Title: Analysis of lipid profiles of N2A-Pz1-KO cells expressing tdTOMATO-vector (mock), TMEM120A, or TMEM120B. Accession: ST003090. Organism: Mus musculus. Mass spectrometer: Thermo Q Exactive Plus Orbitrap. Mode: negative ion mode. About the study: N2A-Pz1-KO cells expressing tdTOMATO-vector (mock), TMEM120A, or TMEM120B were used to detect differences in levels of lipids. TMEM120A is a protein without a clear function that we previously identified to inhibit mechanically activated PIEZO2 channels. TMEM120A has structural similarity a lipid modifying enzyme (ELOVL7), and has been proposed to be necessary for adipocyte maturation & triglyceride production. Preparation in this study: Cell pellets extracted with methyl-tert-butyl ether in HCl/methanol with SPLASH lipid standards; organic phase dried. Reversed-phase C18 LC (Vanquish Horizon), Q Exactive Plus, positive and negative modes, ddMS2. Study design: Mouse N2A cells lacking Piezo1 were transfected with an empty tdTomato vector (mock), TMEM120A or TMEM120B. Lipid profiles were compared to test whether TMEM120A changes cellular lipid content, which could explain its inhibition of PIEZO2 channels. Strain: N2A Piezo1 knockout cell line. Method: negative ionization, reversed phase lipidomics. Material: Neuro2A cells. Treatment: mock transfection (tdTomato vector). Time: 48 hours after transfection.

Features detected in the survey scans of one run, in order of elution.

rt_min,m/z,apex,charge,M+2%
14.02,428.3791,6.9e4,-,-
14.02,389.2889,5.9e4,-,-
14.03,473.3823,2.1e5,-,-
14.03,527.4463,1.8e5,1,-
14.03,845.6687,1.2e5,-,-
14.03,1114.5238,1.1e5,-,-
14.03,1112.9596,8.7e4,-,-
14.03,621.4737,8.4e4,-,-
14.03,561.4944,7.8e4,-,-
14.03,499.3634,7.6e4,-,-
14.03,232.9752,5.8e4,-,-
14.03,700.4829,5.2e4,-,-
14.04,605.4781,3.2e5,-,-
14.04,773.5875,1.0e5,-,-
14.04,796.5655,9.7e4,-,-
14.04,431.3712,8.3e4,-,-
14.04,555.3841,7.5e4,-,-
14.04,403.3345,5.5e4,-,-
14.04,228.2048,5.1e4,-,-
14.04,917.4170,4.3e4,-,-
14.04,892.6663,4.2e4,-,-
14.05,759.5763,2.8e5,-,-
14.05,435.4205,2.3e5,1,-
14.05,792.6145,2.3e5,1,-
14.05,427.3790,1.1e5,-,-
14.05,609.9019,9.0e4,-,-
14.05,1010.6317,8.2e4,-,-
14.05,809.5929,6.7e4,-,-
14.05,834.6407,5.4e4,-,-
14.05,429.3754,2.2e5,-,-
14.05,845.8431,6.1e4,-,-
14.05,883.6289,6.1e4,-,-
14.06,815.6461,1.2e5,-,-
14.06,893.6494,9.7e4,-,-
14.06,1154.9685,9.1e4,1,-
14.06,715.5652,7.9e4,-,-
14.06,460.3297,7.0e4,-,-
14.06,474.3857,5.8e4,-,-
14.07,555.5357,1.5e5,-,-
14.07,542.4895,9.3e4,-,-
14.07,806.5712,7.9e4,-,-
14.07,962.6720,6.9e4,-,-
14.07,673.5060,4.7e4,-,-
14.07,389.2695,4.4e4,-,-
14.08,600.5123,2.8e5,1,-
14.09,907.6862,2.7e5,1,-
14.09,606.4815,1.3e5,-,-
14.09,921.6442,1.1e5,-,-
14.09,253.1445,4.7e4,-,-
14.10,870.6812,3.2e5,-,-
14.10,719.5442,2.3e5,1,-
14.10,579.3935,1.9e5,-,-
14.10,835.6273,8.2e4,-,-
14.10,213.1496,7.6e4,-,-
14.10,861.5524,6.6e4,-,-
14.10,479.0243,5.6e4,-,-
14.10,1192.7866,4.8e4,-,-
14.11,438.4394,1.7e5,-,-
14.11,773.5905,1.2e5,-,-
14.11,849.3173,1.0e5,-,-
14.11,649.5043,7.6e4,-,-
14.11,851.5643,7.2e4,-,-
14.11,661.4386,5.3e4,-,-
14.11,1020.3046,2.7e5,-,-
14.11,1022.2757,1.5e5,-,-
14.11,996.2508,1.3e5,1,-
14.11,819.5761,1.3e5,-,-
14.11,848.3488,1.2e5,-,-
14.11,825.5808,9.1e4,-,-
14.11,257.2396,8.2e4,-,-
14.11,686.5738,7.7e4,-,-
14.11,857.6305,5.1e4,-,-
14.12,628.5353,1.4e5,1,-
14.12,840.6608,8.5e4,-,-
14.12,851.6064,7.6e4,-,-
14.12,885.6446,6.8e4,-,-
14.12,866.6751,5.4e4,-,-
14.12,327.1803,5.0e4,-,-
14.12,463.4517,5.0e4,-,-
14.12,204.9402,4.7e4,-,-
14.13,850.5616,1.2e5,-,-
14.13,647.5730,1.0e5,-,-
14.13,556.5390,6.1e4,-,-
14.13,233.1030,5.1e4,-,-
14.14,934.6558,1.4e5,-,-
14.14,239.0597,8.7e4,-,-
14.14,822.2964,6.7e4,-,-
14.14,356.2803,6.7e4,-,-
14.14,741.5640,5.9e4,-,-
14.14,824.2936,4.9e4,-,-
14.15,920.6407,2.0e5,-,-
14.15,995.2574,2.0e5,-,-
14.15,473.2823,1.9e5,1,-
14.15,731.5691,1.2e5,-,-
14.15,1081.3186,1.2e5,-,-
14.15,643.4960,9.7e4,-,-
14.15,832.6638,8.5e4,-,-
14.15,580.3961,8.5e4,-,-
14.16,810.5643,1.3e5,-,-
14.16,834.5648,9.0e4,-,-
